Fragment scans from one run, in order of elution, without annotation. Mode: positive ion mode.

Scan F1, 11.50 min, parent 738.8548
peakList = [(117.0943, 36), (175.1360, 25), (431.2797, 34), (433.2782, 24), (438.2896, 34), (447.2928, 35), (460.3011, 36), (489.3198, 30), (496.3290, 27), (505.3318, 26), (518.3457, 23), (525.3490, 32), (563.3738, 26), (679.4555, 31), (720.8234, 25), (721.1618, 45), (723.4825, 24), (735.5001, 63), (735.8329, 100), (736.1693, 69), (736.4951, 58), (736.7392, 29)]

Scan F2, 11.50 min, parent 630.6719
peakList = [(158.9662, 8), (226.9548, 15), (371.2453, 4), (374.2314, 3), (374.7287, 3), (431.2792, 4), (432.2748, 3), (433.2791, 3), (438.2911, 5), (447.2858, 3), (460.3019, 3), (467.3128, 4), (467.8127, 4), (489.3235, 4), (496.3338, 6), (512.3222, 3), (525.3508, 6), (570.8715, 3), (576.3812, 3), (621.4091, 3), (628.4127, 3), (630.6731, 100)]

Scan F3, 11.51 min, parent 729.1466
peakList = [(706.1503, 78), (706.4843, 82), (706.8182, 53), (707.1526, 22), (707.4851, 13), (725.4962, 68), (725.7499, 5), (725.8296, 100), (726.1661, 78), (726.4999, 38), (726.8360, 15), (727.4781, 7)]

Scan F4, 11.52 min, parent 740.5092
peakList = [(117.0947, 5), (175.1364, 4), (373.2409, 4), (402.2607, 5), (409.2694, 6), (431.2843, 5), (433.2814, 4), (438.2918, 6), (447.2939, 5), (460.3051, 5), (467.3122, 6), (467.8149, 4), (489.3245, 5), (496.3334, 6), (518.3482, 5), (621.4182, 4), (679.4612, 4), (720.8271, 5), (721.1634, 4), (723.4868, 4), (737.5022, 6), (740.5104, 100)]

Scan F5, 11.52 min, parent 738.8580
peakList = [(117.0951, 61), (175.1371, 69), (402.2618, 58), (409.2681, 72), (431.2831, 64), (433.2791, 60), (438.2905, 69), (447.2938, 63), (460.3049, 71), (467.3116, 60), (496.3327, 57), (505.3356, 59), (518.3484, 55), (563.3796, 58), (679.4627, 57), (721.1656, 53), (723.4847, 59), (735.5043, 100), (735.8356, 100), (736.1735, 87), (736.5023, 69), (736.7400, 89)]

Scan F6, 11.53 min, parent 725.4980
peakList = [(87.0489, 7), (117.0947, 8), (409.2724, 11), (438.2929, 12), (447.2956, 11), (467.3130, 12), (467.8124, 7), (496.3335, 8), (525.3515, 7), (554.3752, 7), (563.3784, 9), (621.4136, 7), (679.4610, 7), (706.1536, 47), (706.4881, 48), (706.8217, 31), (707.1525, 11), (721.5020, 7), (721.8324, 23), (722.1664, 15), (722.4932, 10), (725.4982, 100)]

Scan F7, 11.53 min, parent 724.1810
peakList = [(117.0950, 5), (389.2502, 6), (409.2700, 7), (438.2914, 6), (447.2950, 7), (467.3102, 7), (496.3335, 6), (505.3389, 7), (525.3562, 5), (563.3774, 6), (621.4169, 5), (679.4622, 6), (706.1553, 27), (706.4872, 21), (706.8204, 12), (720.8275, 67), (721.1627, 100), (721.4981, 69), (721.8347, 34), (722.1672, 13), (722.2346, 7), (722.4876, 7)]

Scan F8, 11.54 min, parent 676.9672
peakList = [(117.0940, 38), (133.0902, 38), (381.2441, 33), (388.2527, 27), (410.2666, 38), (431.2826, 36), (439.2852, 45), (468.2997, 32), (482.3208, 33), (496.8330, 27), (497.3251, 36), (505.3322, 29), (519.3246, 28), (525.3480, 34), (555.3671, 27), (584.3845, 32), (621.4053, 27), (674.4487, 68), (674.7028, 91), (674.9534, 100), (675.1957, 34), (675.4531, 56)]

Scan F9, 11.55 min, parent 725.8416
peakList = [(117.0965, 7), (175.1387, 6), (380.2507, 6), (389.2563, 6), (409.2715, 9), (409.7737, 4), (438.2934, 10), (438.7959, 5), (447.2964, 6), (467.3151, 9), (496.3362, 7), (496.8367, 5), (505.3409, 6), (525.3568, 7), (554.3740, 4), (563.3799, 6), (621.4210, 6), (679.4653, 9), (706.1586, 24), (706.4913, 24), (706.8227, 12), (725.8397, 100)]

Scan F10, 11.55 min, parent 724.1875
peakList = [(117.0961, 12), (380.2509, 10), (389.2545, 11), (409.2700, 14), (438.2938, 12), (447.2965, 12), (467.3136, 13), (496.3357, 11), (505.3417, 13), (525.3573, 9), (554.3795, 9), (563.3800, 12), (621.4241, 10), (679.4647, 13), (706.1580, 31), (706.4911, 26), (706.8274, 13), (720.8343, 55), (721.1675, 100), (721.5023, 60), (721.8357, 29), (722.1769, 12)]

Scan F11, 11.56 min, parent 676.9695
peakList = [(117.0937, 45), (175.1384, 59), (388.2469, 51), (391.2337, 42), (409.2703, 45), (424.2791, 47), (467.3115, 44), (496.3398, 45), (497.3276, 40), (511.3395, 43), (533.3560, 50), (554.3751, 40), (576.3834, 56), (584.3967, 43), (591.3988, 41), (613.4166, 69), (656.4467, 43), (674.4518, 68), (674.7107, 100), (674.9549, 85), (675.2076, 61), (675.4509, 57)]

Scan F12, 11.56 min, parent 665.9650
peakList = [(117.0955, 37), (158.9709, 29), (175.1386, 26), (226.9557, 55), (403.2584, 47), (409.2698, 40), (410.2635, 26), (417.2688, 45), (467.3130, 29), (475.3164, 40), (482.3214, 27), (504.3336, 30), (533.3519, 44), (540.3643, 33), (555.3724, 27), (584.3934, 29), (591.9027, 27), (663.4459, 99), (663.6970, 100), (663.9517, 90), (664.2041, 61), (664.4463, 52)]

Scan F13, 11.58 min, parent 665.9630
peakList = [(117.0959, 27), (133.0923, 34), (226.9561, 76), (388.2503, 30), (389.2531, 27), (409.2731, 30), (417.2653, 35), (446.2898, 27), (447.2921, 27), (467.3174, 28), (482.3207, 27), (496.3322, 30), (504.3330, 28), (505.3344, 27), (533.3572, 30), (554.3697, 28), (562.3792, 27), (663.4448, 80), (663.6977, 100), (663.9468, 60), (664.1963, 27), (664.4477, 35)]

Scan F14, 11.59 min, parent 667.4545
peakList = [(226.9548, 10), (373.2387, 5), (388.2481, 6), (417.2667, 7), (438.2946, 7), (446.2874, 6), (453.2954, 6), (461.2964, 7), (467.3105, 7), (468.3053, 7), (475.3137, 6), (483.3138, 6), (496.3347, 5), (497.3333, 6), (504.3338, 5), (511.3373, 6), (519.3489, 5), (526.3496, 6), (577.3836, 6), (620.4143, 6), (663.9483, 7), (667.4537, 100)]

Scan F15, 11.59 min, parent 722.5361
peakList = [(117.0950, 43), (175.1385, 32), (186.1294, 23), (380.2515, 33), (389.2561, 45), (409.2726, 50), (409.7720, 30), (438.2928, 58), (438.7928, 31), (447.2959, 56), (467.3130, 64), (467.8138, 29), (496.3345, 57), (496.8368, 31), (505.3395, 40), (525.3560, 45), (525.8561, 23), (554.3753, 33), (563.3823, 36), (621.4234, 47), (679.4658, 48), (720.8302, 100)]

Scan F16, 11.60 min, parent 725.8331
peakList = [(117.0947, 5), (175.1365, 4), (380.2473, 6), (389.2517, 6), (409.2683, 8), (409.7695, 4), (438.2899, 9), (438.7931, 4), (447.2940, 8), (467.3112, 9), (467.8128, 5), (496.3319, 7), (496.8341, 4), (505.3357, 6), (525.3517, 6), (554.3763, 4), (563.3779, 5), (621.4194, 5), (679.4603, 7), (706.1501, 5), (706.4860, 7), (725.8338, 100)]

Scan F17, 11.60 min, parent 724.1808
peakList = [(117.0943, 53), (175.1364, 70), (186.1269, 41), (380.2471, 57), (389.2528, 61), (409.2692, 69), (438.2892, 92), (447.2946, 85), (467.3095, 82), (467.8132, 49), (496.3304, 80), (496.8334, 41), (505.3356, 67), (525.3516, 50), (563.3775, 62), (621.4189, 74), (679.4602, 77), (706.1521, 43), (706.4857, 45), (720.8253, 68), (721.1603, 100), (721.4967, 82)]

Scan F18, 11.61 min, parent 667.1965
peakList = [(117.0958, 5), (133.0898, 6), (226.9550, 6), (431.2813, 5), (438.2904, 6), (439.2831, 5), (447.2921, 4), (453.2898, 4), (460.3062, 4), (468.2987, 4), (475.3059, 4), (482.3204, 4), (489.3253, 6), (504.3307, 4), (525.3527, 4), (554.3805, 5), (562.3721, 4), (577.3777, 4), (591.3976, 5), (663.6971, 6), (664.4464, 4), (667.1951, 100)]

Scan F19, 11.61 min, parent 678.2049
peakList = [(81.0368, 5), (117.0948, 4), (409.2703, 4), (431.2806, 4), (438.2986, 5), (439.2826, 4), (447.2999, 4), (460.2938, 4), (467.3168, 6), (489.3271, 4), (496.3279, 4), (525.3461, 4), (533.3459, 4), (547.3537, 4), (554.3724, 5), (583.3958, 4), (613.4088, 4), (659.4443, 4), (675.4520, 6), (675.9576, 5), (676.4470, 4), (678.2057, 100)]

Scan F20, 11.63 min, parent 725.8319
peakList = [(117.0943, 5), (175.1360, 3), (186.1273, 3), (380.2477, 5), (389.2517, 5), (409.2676, 7), (438.2896, 8), (438.7911, 4), (447.2935, 7), (467.3107, 8), (467.8124, 4), (496.3310, 8), (496.8327, 4), (505.3345, 6), (525.3519, 5), (525.8539, 3), (554.3708, 4), (563.3755, 6), (621.4183, 5), (679.4590, 7), (706.4841, 3), (725.8327, 100)]

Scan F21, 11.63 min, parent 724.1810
peakList = [(117.0947, 64), (175.1359, 57), (186.1276, 44), (233.1781, 40), (380.2476, 64), (389.2506, 70), (409.2687, 92), (438.2890, 98), (438.7906, 46), (447.2936, 100), (467.3088, 90), (467.8105, 48), (496.3306, 81), (496.8318, 40), (505.3340, 76), (525.3510, 61), (554.3746, 45), (563.3749, 60), (621.4169, 75), (679.4581, 82), (721.1619, 47), (721.4937, 36)]

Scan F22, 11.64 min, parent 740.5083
peakList = [(117.0942, 3), (175.1361, 3), (380.2487, 3), (402.2619, 4), (409.2692, 4), (431.2825, 5), (433.2781, 4), (438.2902, 5), (447.2920, 4), (460.3032, 5), (467.3103, 4), (489.3232, 5), (491.3195, 3), (496.3316, 3), (505.3340, 3), (518.3470, 4), (525.3528, 3), (547.3627, 3), (679.4597, 3), (723.4874, 4), (737.5017, 4), (740.5076, 100)]

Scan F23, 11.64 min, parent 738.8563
peakList = [(117.0948, 100), (175.1366, 60), (389.2518, 61), (409.2673, 60), (431.2798, 83), (433.2775, 65), (438.2892, 72), (447.2941, 86), (460.3015, 83), (467.3098, 78), (489.3246, 76), (491.3197, 56), (496.3297, 57), (505.3365, 68), (549.3624, 55), (563.3752, 56), (621.4169, 68), (665.4425, 55), (679.4578, 74), (723.4848, 67), (736.7434, 72), (736.9883, 72)]

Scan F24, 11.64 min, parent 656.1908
peakList = [(157.1263, 5), (409.2662, 3), (424.2745, 5), (446.2913, 3), (461.2911, 3), (467.3152, 3), (468.3046, 4), (482.3141, 5), (496.3255, 4), (497.3226, 3), (511.3376, 4), (533.3504, 4), (533.8561, 3), (540.3571, 3), (547.3599, 4), (555.3615, 3), (569.3792, 3), (651.4236, 4), (652.6836, 9), (652.9373, 5), (653.1877, 3), (656.1901, 100)]

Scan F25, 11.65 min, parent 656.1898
peakList = [(117.0954, 3), (133.0897, 3), (366.2315, 3), (403.2558, 4), (424.2777, 4), (438.2819, 3), (447.2859, 3), (453.2932, 4), (467.3078, 5), (482.3118, 3), (482.8199, 4), (496.8361, 4), (504.3314, 4), (511.3386, 4), (525.3525, 5), (526.3478, 3), (562.3699, 3), (583.3905, 4), (621.4030, 3), (652.6877, 5), (652.9425, 6), (656.1910, 100)]

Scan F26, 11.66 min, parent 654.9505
peakList = [(117.0947, 44), (233.1774, 34), (395.2573, 47), (410.2606, 36), (424.2738, 43), (431.2833, 37), (438.2880, 29), (439.2844, 30), (467.3084, 47), (482.3171, 52), (511.3374, 34), (519.3326, 31), (525.3495, 36), (525.8486, 32), (554.3687, 29), (569.3779, 33), (651.4297, 43), (651.7827, 39), (652.4337, 100), (652.6833, 53), (652.9395, 49), (653.1871, 33)]

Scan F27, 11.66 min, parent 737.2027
peakList = [(117.0949, 78), (175.1379, 67), (380.2492, 57), (389.2525, 57), (402.2629, 60), (409.2703, 68), (431.2814, 83), (438.2906, 100), (447.2928, 75), (460.3035, 96), (467.3097, 92), (467.8119, 54), (489.3260, 81), (496.3310, 63), (518.3431, 65), (525.3533, 54), (563.3746, 50), (607.4031, 50), (621.4207, 51), (665.4452, 59), (679.4630, 62), (723.4844, 65)]

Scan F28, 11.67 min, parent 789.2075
peakList = [(117.0947, 4), (157.1259, 3), (175.1372, 4), (380.2499, 3), (389.2545, 3), (409.2701, 3), (438.2879, 3), (446.2863, 4), (447.2943, 4), (467.3110, 3), (475.3101, 4), (504.3297, 5), (505.3391, 3), (533.3494, 4), (562.3704, 3), (621.4218, 5), (725.4960, 3), (737.5037, 3), (740.1763, 3), (740.5075, 5), (740.8472, 3), (789.2068, 100)]

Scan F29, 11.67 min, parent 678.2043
peakList = [(117.0946, 7), (380.2447, 5), (389.2527, 5), (409.2713, 5), (431.2780, 5), (438.2829, 6), (447.2849, 5), (460.3063, 4), (467.3061, 9), (496.3304, 8), (525.3528, 9), (549.3461, 5), (554.3715, 6), (576.3891, 5), (583.3942, 5), (583.8972, 4), (621.4216, 6), (659.4482, 6), (675.4518, 6), (675.9485, 6), (676.4620, 5), (678.2033, 100)]

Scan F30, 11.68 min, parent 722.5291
peakList = [(117.0948, 44), (175.1366, 40), (186.1274, 27), (351.2275, 30), (380.2491, 49), (389.2530, 61), (409.2696, 83), (438.2902, 89), (438.7934, 44), (447.2951, 77), (467.3105, 100), (467.8133, 49), (496.3319, 82), (496.8333, 40), (505.3352, 61), (525.3534, 59), (525.8555, 39), (554.3740, 43), (563.3770, 54), (583.3934, 31), (621.4191, 63), (679.4614, 72)]

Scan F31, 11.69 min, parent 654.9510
peakList = [(117.0957, 54), (361.2195, 52), (402.2567, 45), (409.2668, 47), (424.2764, 68), (460.3039, 47), (467.3129, 53), (477.3016, 44), (490.3083, 49), (496.3307, 55), (496.8366, 50), (504.3338, 50), (518.3505, 48), (525.3505, 55), (526.3452, 44), (540.3558, 63), (540.8585, 50), (563.3740, 56), (569.3774, 48), (652.4429, 78), (652.6868, 100), (652.9385, 93)]

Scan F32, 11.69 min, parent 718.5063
peakList = [(99.0848, 41), (115.0796, 33), (117.0945, 92), (175.1366, 75), (186.1287, 43), (233.1781, 40), (313.2022, 33), (380.2480, 56), (389.2537, 78), (409.2700, 81), (438.2896, 99), (447.2954, 100), (467.3121, 82), (496.3310, 83), (505.3355, 85), (525.3537, 73), (554.3739, 52), (563.3785, 92), (621.4194, 76), (679.4604, 93), (714.9799, 55), (715.2328, 47)]

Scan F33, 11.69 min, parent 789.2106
peakList = [(99.0839, 3), (117.0942, 4), (388.2432, 3), (409.2685, 4), (417.2673, 3), (438.2962, 4), (446.2853, 4), (447.2925, 3), (463.2889, 3), (467.3129, 4), (475.3105, 4), (496.3320, 4), (504.3268, 5), (525.8548, 3), (533.3507, 4), (562.3694, 3), (563.3790, 3), (591.3903, 3), (725.5014, 3), (740.1771, 3), (740.5054, 3), (789.2089, 100)]

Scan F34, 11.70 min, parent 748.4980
peakList = [(725.5005, 83), (725.8340, 100), (726.1682, 66), (726.5018, 37), (726.8373, 14), (727.1693, 6), (744.8392, 9), (745.1753, 13), (745.5069, 7)]

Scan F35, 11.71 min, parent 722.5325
peakList = [(117.0948, 50), (175.1368, 40), (351.2304, 32), (380.2501, 65), (389.2542, 64), (409.2707, 77), (409.7720, 34), (438.2917, 100), (438.7935, 44), (447.2955, 82), (467.3127, 99), (467.8155, 48), (496.3332, 83), (496.8355, 39), (505.3386, 62), (525.3534, 64), (525.8560, 35), (554.3749, 52), (563.3784, 57), (583.3962, 38), (621.4212, 60), (679.4637, 79)]

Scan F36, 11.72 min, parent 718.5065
peakList = [(117.0954, 84), (157.1264, 40), (175.1361, 56), (186.1279, 34), (233.1786, 36), (380.2494, 67), (389.2542, 71), (409.2715, 88), (438.2914, 99), (447.2965, 100), (467.3123, 93), (467.8142, 33), (496.3321, 89), (496.8374, 34), (505.3372, 95), (525.3538, 68), (554.3735, 49), (563.3771, 73), (621.4209, 73), (679.4630, 82), (714.9796, 62), (715.2303, 43)]

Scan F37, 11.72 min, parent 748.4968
peakList = [(725.5019, 90), (725.8368, 100), (726.1713, 75), (726.5043, 38), (726.8390, 16), (727.1715, 4), (744.8438, 17), (745.1804, 18), (745.5170, 13), (745.8531, 6), (746.1849, 5)]

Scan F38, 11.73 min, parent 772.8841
peakList = [(117.0949, 44), (175.1369, 31), (226.9566, 43), (395.2563, 34), (438.2916, 32), (447.2949, 36), (453.2952, 35), (467.3131, 33), (482.3182, 32), (505.3350, 40), (511.3358, 32), (540.3597, 36), (569.3766, 35), (679.4619, 32), (709.4735, 33), (725.4963, 100), (725.8358, 97), (726.1711, 66), (726.5008, 42), (769.5273, 59), (769.8579, 48), (770.1967, 37)]

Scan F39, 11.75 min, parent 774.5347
peakList = [(117.0948, 4), (175.1378, 3), (395.2525, 3), (409.2715, 4), (424.2778, 4), (438.2910, 5), (447.3011, 4), (453.2947, 6), (467.3122, 4), (482.3185, 3), (496.3302, 4), (511.3387, 4), (540.3591, 3), (651.4311, 3), (679.4636, 4), (709.4737, 3), (725.5006, 6), (725.8382, 9), (726.1675, 5), (737.5020, 4), (767.5110, 3), (774.5331, 100)]

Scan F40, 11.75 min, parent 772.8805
peakList = [(117.0937, 71), (389.2515, 42), (395.2512, 44), (409.2705, 64), (419.2630, 52), (424.2727, 54), (438.2888, 61), (453.2930, 47), (467.3143, 42), (482.3172, 63), (482.8192, 42), (511.3373, 76), (651.4313, 43), (679.4655, 51), (709.4740, 52), (725.4985, 100), (725.8353, 96), (726.1713, 80), (737.5017, 42), (767.5120, 49), (769.5250, 47), (769.8572, 46)]

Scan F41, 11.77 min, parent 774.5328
peakList = [(99.0835, 3), (117.0945, 4), (389.2516, 3), (395.2534, 3), (409.2686, 3), (424.2732, 4), (438.2874, 4), (447.2910, 3), (453.2944, 4), (467.3105, 4), (482.3136, 5), (496.3308, 4), (511.3331, 5), (540.3530, 4), (569.3768, 3), (621.4188, 3), (725.4992, 7), (725.8317, 7), (726.1685, 5), (726.5024, 3), (737.5016, 3), (774.5314, 100)]

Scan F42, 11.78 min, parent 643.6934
peakList = [(99.0839, 16), (133.0889, 19), (313.2010, 15), (351.2301, 17), (409.2646, 18), (431.2802, 16), (433.2801, 20), (438.2919, 27), (439.2885, 17), (460.2993, 21), (467.3066, 24), (496.3324, 34), (518.8499, 17), (525.3562, 18), (526.3424, 18), (554.3745, 24), (576.3819, 23), (583.3917, 16), (640.4075, 100), (640.9089, 74), (641.4212, 30), (641.6695, 21)]

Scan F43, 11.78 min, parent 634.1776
peakList = [(90.9813, 5), (117.0957, 3), (158.9683, 14), (226.9529, 26), (380.2460, 2), (403.7562, 2), (431.2837, 3), (436.2580, 2), (438.2876, 3), (447.2950, 2), (467.3128, 6), (475.3080, 2), (475.8150, 2), (496.3261, 4), (511.3403, 4), (562.3677, 2), (630.6829, 3), (630.9117, 2), (631.1636, 2), (631.4164, 9), (632.4109, 6), (634.1749, 100)]

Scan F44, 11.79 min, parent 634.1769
peakList = [(90.9805, 11), (133.0901, 3), (158.9688, 16), (226.9561, 27), (380.2523, 4), (402.2584, 3), (431.2878, 4), (447.2944, 4), (453.2969, 4), (460.3063, 4), (467.8098, 4), (482.8087, 4), (489.3217, 3), (525.3601, 4), (533.3466, 5), (548.8650, 4), (554.3712, 4), (630.6687, 5), (630.9283, 6), (631.4048, 18), (632.4028, 5), (634.1771, 100)]

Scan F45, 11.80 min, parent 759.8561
peakList = [(117.0939, 6), (373.2406, 4), (389.2495, 4), (409.2753, 5), (431.2832, 5), (438.2897, 5), (460.3043, 6), (460.8077, 4), (467.3148, 5), (489.3206, 5), (496.3325, 6), (505.3326, 4), (518.3503, 6), (525.3499, 4), (547.3641, 4), (576.3837, 4), (740.1719, 8), (740.5042, 12), (740.8457, 6), (756.4973, 4), (756.9990, 4), (759.8586, 100)]

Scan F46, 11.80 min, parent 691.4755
peakList = [(117.0962, 27), (133.0882, 26), (175.1370, 30), (177.1182, 28), (381.2425, 24), (410.2584, 26), (417.2647, 28), (439.2915, 27), (446.2881, 25), (475.3108, 30), (496.3303, 23), (497.3289, 23), (504.3278, 24), (519.3337, 24), (548.3530, 26), (584.3871, 28), (678.2059, 26), (688.9591, 83), (689.2109, 72), (689.4568, 100), (689.7141, 31), (689.9688, 29)]

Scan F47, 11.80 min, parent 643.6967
peakList = [(117.0964, 25), (351.2234, 19), (373.2427, 26), (396.2376, 21), (409.2665, 23), (410.2689, 19), (431.2828, 20), (432.2762, 22), (438.2916, 26), (447.2933, 27), (467.3082, 26), (489.3191, 22), (496.3390, 32), (512.3262, 23), (525.3505, 33), (547.3689, 21), (554.3713, 34), (640.4133, 100), (640.9114, 77), (641.4191, 69), (641.6780, 20), (641.9369, 31)]

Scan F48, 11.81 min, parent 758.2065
peakList = [(117.0950, 29), (157.1263, 32), (175.1368, 38), (438.2916, 37), (447.2946, 31), (460.3073, 44), (467.3130, 36), (489.3238, 32), (491.3187, 28), (496.3392, 32), (518.3464, 30), (518.8462, 28), (525.3515, 35), (679.4605, 31), (740.1783, 52), (740.5088, 38), (754.5205, 32), (754.8481, 86), (755.1859, 100), (755.5195, 86), (755.8521, 45), (756.4966, 37)]

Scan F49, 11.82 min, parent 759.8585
peakList = [(117.0949, 5), (157.1272, 3), (389.2541, 5), (402.2656, 5), (409.2700, 5), (431.2832, 5), (433.2795, 3), (438.2899, 5), (460.3057, 5), (467.3127, 4), (489.3271, 4), (496.3321, 4), (505.3414, 4), (518.3453, 4), (621.4182, 4), (665.4459, 3), (723.4878, 4), (737.5061, 4), (740.1713, 5), (740.5122, 6), (756.4973, 4), (759.8600, 100)]

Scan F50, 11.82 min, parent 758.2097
peakList = [(117.0961, 67), (175.1388, 57), (402.2645, 46), (409.2718, 69), (431.2806, 62), (433.2807, 43), (438.2934, 48), (467.3124, 65), (489.3276, 45), (496.3351, 44), (505.3378, 48), (518.3448, 45), (563.3813, 43), (665.4503, 41), (737.5055, 45), (740.1797, 44), (754.5144, 43), (754.8525, 73), (755.1882, 100), (755.5219, 47), (755.8573, 45), (756.4955, 56)]

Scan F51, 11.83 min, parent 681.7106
peakList = [(117.0955, 4), (133.0889, 5), (175.1380, 5), (177.1155, 4), (410.2639, 5), (431.2855, 4), (490.3184, 5), (496.3306, 4), (504.3366, 4), (563.3748, 4), (584.3799, 4), (591.4009, 4), (606.3973, 5), (620.4100, 4), (667.4589, 7), (677.9628, 7), (678.2083, 20), (678.4525, 19), (678.7054, 16), (678.9633, 5), (679.4619, 4), (681.7126, 100)]

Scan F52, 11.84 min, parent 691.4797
peakList = [(115.0791, 32), (133.0887, 36), (226.9542, 37), (389.2538, 24), (395.2517, 28), (409.2637, 25), (417.2657, 25), (425.2655, 24), (453.2993, 40), (467.3062, 33), (475.3130, 26), (525.3542, 29), (540.3528, 27), (555.3702, 36), (570.3755, 29), (584.8834, 25), (670.9564, 38), (679.4664, 24), (688.7052, 30), (688.9664, 50), (689.2178, 68), (689.4626, 100)]

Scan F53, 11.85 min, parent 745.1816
peakList = [(186.1288, 4), (380.2503, 5), (389.2518, 5), (409.2722, 7), (438.2918, 9), (447.2953, 7), (467.3138, 8), (496.3322, 7), (505.3378, 6), (525.3530, 5), (554.3726, 4), (563.3757, 5), (621.4178, 5), (679.4625, 7), (725.5007, 31), (725.8369, 35), (726.1685, 22), (726.5029, 9), (737.5045, 7), (741.5110, 5), (743.2566, 4), (745.1817, 100)]

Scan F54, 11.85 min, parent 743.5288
peakList = [(117.0960, 7), (175.1365, 8), (389.2554, 7), (409.2718, 10), (438.2913, 16), (447.2968, 9), (467.3145, 9), (496.3311, 11), (525.3548, 10), (554.3746, 8), (621.4210, 8), (679.4615, 9), (725.5023, 33), (725.8338, 32), (726.1690, 17), (726.5049, 8), (737.5045, 10), (740.1763, 70), (740.5106, 100), (740.8458, 56), (741.1793, 37), (741.5093, 15)]

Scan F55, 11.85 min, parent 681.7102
peakList = [(115.0794, 6), (117.0957, 6), (151.0897, 5), (175.1385, 4), (177.1145, 4), (388.2458, 4), (403.2466, 4), (446.2931, 5), (475.3106, 5), (497.3339, 4), (504.3286, 4), (519.3333, 4), (533.3480, 4), (555.3617, 4), (577.3766, 5), (678.2075, 12), (678.4567, 14), (678.7096, 8), (678.9584, 7), (679.2054, 4), (679.4582, 5), (681.7090, 100)]

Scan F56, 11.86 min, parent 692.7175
peakList = [(89.0650, 5), (115.0801, 4), (117.0951, 6), (226.9534, 5), (233.1788, 5), (380.2505, 6), (453.2910, 4), (467.3081, 6), (497.3192, 4), (540.3591, 5), (554.3779, 4), (554.8818, 5), (599.3873, 4), (612.9180, 4), (620.4153, 4), (621.4044, 5), (642.4388, 5), (681.4504, 6), (689.2070, 7), (689.4547, 11), (690.4525, 4), (692.7174, 100)]

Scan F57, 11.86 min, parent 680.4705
peakList = [(117.0943, 18), (226.9565, 15), (403.2543, 15), (446.2831, 15), (468.3070, 15), (489.3264, 17), (504.3302, 21), (511.3402, 16), (525.3536, 20), (526.3430, 15), (533.3497, 18), (541.3553, 17), (569.8835, 16), (591.3884, 18), (613.4031, 16), (677.4176, 100), (677.9571, 76), (678.2042, 68), (678.4156, 49), (678.4532, 50), (678.7073, 37), (678.9578, 31)]

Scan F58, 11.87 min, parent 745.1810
peakList = [(117.0951, 6), (380.2492, 6), (389.2539, 4), (409.2674, 6), (438.2892, 10), (438.7913, 5), (447.2949, 6), (467.3105, 10), (467.8136, 4), (496.3336, 7), (505.3352, 5), (525.3533, 7), (554.3745, 5), (563.3741, 4), (621.4192, 5), (679.4599, 7), (725.4986, 12), (725.8337, 14), (726.1672, 10), (726.4986, 5), (737.5015, 6), (745.1805, 100)]

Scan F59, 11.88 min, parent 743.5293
peakList = [(117.0938, 14), (175.1359, 16), (380.2484, 17), (409.2721, 22), (438.2905, 23), (447.2956, 20), (467.3114, 27), (496.3319, 23), (505.3376, 16), (525.3517, 16), (563.3765, 19), (621.4175, 16), (679.4587, 15), (725.4976, 39), (725.8337, 39), (726.1702, 20), (737.5038, 22), (740.1731, 57), (740.5079, 100), (740.8438, 59), (741.1765, 30), (741.5109, 14)]

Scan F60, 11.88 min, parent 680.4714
peakList = [(87.0479, 14), (117.0942, 17), (389.2499, 21), (395.2565, 18), (424.2712, 14), (431.2770, 16), (446.2930, 15), (482.3156, 17), (504.3310, 14), (504.8319, 16), (519.3256, 15), (525.3669, 14), (548.3504, 15), (562.3759, 16), (583.8938, 14), (637.4092, 15), (677.4091, 100), (677.9543, 45), (678.2036, 67), (678.4458, 51), (678.7056, 32), (678.9542, 18)]

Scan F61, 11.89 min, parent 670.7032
peakList = [(117.0928, 6), (133.0913, 5), (226.9544, 9), (395.2542, 5), (405.2530, 4), (417.2637, 5), (424.2725, 4), (432.2755, 5), (453.2978, 5), (468.3007, 5), (475.3085, 4), (504.3233, 6), (526.3440, 5), (635.4222, 4), (655.9348, 5), (656.4429, 7), (666.9442, 7), (667.1949, 29), (667.4516, 30), (667.6981, 21), (667.9495, 12), (670.7028, 100)]

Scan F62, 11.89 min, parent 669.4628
peakList = [(87.0492, 9), (158.9682, 27), (175.1355, 10), (226.9533, 34), (417.2694, 9), (438.2854, 9), (447.2970, 10), (475.3056, 9), (490.3122, 9), (497.3261, 9), (511.3385, 9), (533.8424, 9), (569.3817, 9), (577.3762, 10), (577.8756, 9), (666.6915, 9), (666.9498, 71), (667.1047, 23), (667.1954, 100), (667.4467, 99), (667.6960, 40), (667.9528, 16)]

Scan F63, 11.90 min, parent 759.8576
peakList = [(99.0848, 3), (117.0943, 4), (380.2479, 3), (389.2529, 3), (402.2635, 4), (409.2680, 4), (431.2823, 4), (438.2904, 4), (447.2955, 3), (460.3033, 4), (467.3119, 4), (489.3237, 5), (496.3342, 4), (505.3369, 3), (518.3473, 4), (525.3538, 4), (547.3668, 3), (576.3885, 3), (679.4566, 3), (723.4872, 3), (737.5020, 3), (759.8568, 100)]

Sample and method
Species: Mus musculus
Mass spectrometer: impact
Material: feces
Time: day 14 post-infection
Extract: 50% methanol
Infection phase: post
Latitude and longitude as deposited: 32.84 N, 117.26 W
Health: Chagas disease (infected)
Method: LC-MS C18 positive ESI, maXis Impact
Treatment: Trypanosoma cruzi infection (CL+Luc)
Accession: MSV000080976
